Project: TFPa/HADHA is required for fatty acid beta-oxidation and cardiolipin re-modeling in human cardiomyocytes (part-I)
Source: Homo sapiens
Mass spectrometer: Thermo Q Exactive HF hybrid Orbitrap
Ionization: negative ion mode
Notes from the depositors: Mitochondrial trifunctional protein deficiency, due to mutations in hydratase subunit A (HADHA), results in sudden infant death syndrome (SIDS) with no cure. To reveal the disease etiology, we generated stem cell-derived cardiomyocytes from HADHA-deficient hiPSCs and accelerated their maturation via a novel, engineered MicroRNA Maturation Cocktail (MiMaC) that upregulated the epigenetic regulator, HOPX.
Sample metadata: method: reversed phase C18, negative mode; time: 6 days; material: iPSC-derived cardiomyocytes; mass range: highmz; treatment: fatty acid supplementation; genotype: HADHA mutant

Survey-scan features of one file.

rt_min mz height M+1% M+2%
0.62 1546.0102 1.9e4 120 56
0.62 1535.9810 6.4e4 104 81
0.62 1875.2560 3.9e4 118 78
0.62 1911.2324 2.6e4 113 102
0.62 1560.0244 2.6e4 106 55
1.20 1416.8341 3.4e4 71 -
1.20 1438.8159 3.9e4 79 41
1.66 1589.0455 1.6e4 124 78
1.66 1235.7041 1.5e4 52 23
3.11 1278.0138 1.1e5 83 39
3.11 1284.0310 8.7e4 77 37
3.11 1202.0286 8.3e4 79 27
3.11 1366.0373 3.7e4 93 38
3.11 1295.9871 2.9e4 80 79
3.11 1465.9844 2.8e4 72 29
3.11 1377.9895 2.4e4 78 97
3.11 1442.0260 2.2e4 90 34
3.11 1389.9967 1.8e4 75 37
3.11 1247.7491 1.8e4 54 -
3.11 1472.0048 1.6e4 80 28
3.11 1360.0176 7.5e4 87 34
3.11 1584.2686 2.8e4 120 64
3.11 1502.2645 2.4e4 89 62
3.11 1508.2819 2.0e4 97 43
3.11 1262.0428 1.8e4 104 44
3.11 1590.2860 1.7e4 102 60
3.11 1324.0259 2.7e4 86 38
3.11 1383.9770 2.1e4 87 50
3.11 1213.9847 2.1e4 69 55
3.11 1318.0073 2.0e4 81 45
3.11 1242.0207 1.8e4 87 35
3.12 1241.7310 1.8e4 - -
3.12 1217.7702 1.8e4 - -
3.32 1247.3236 3.4e4 68 26
3.32 1209.5460 3.3e4 - -
3.32 1517.5006 3.0e4 86 34
3.32 1785.7240 2.5e4 - -
3.32 1787.7288 1.6e4 41 -
3.33 1871.7618 5.8e4 121 77
3.34 1219.6558 3.7e4 77 34
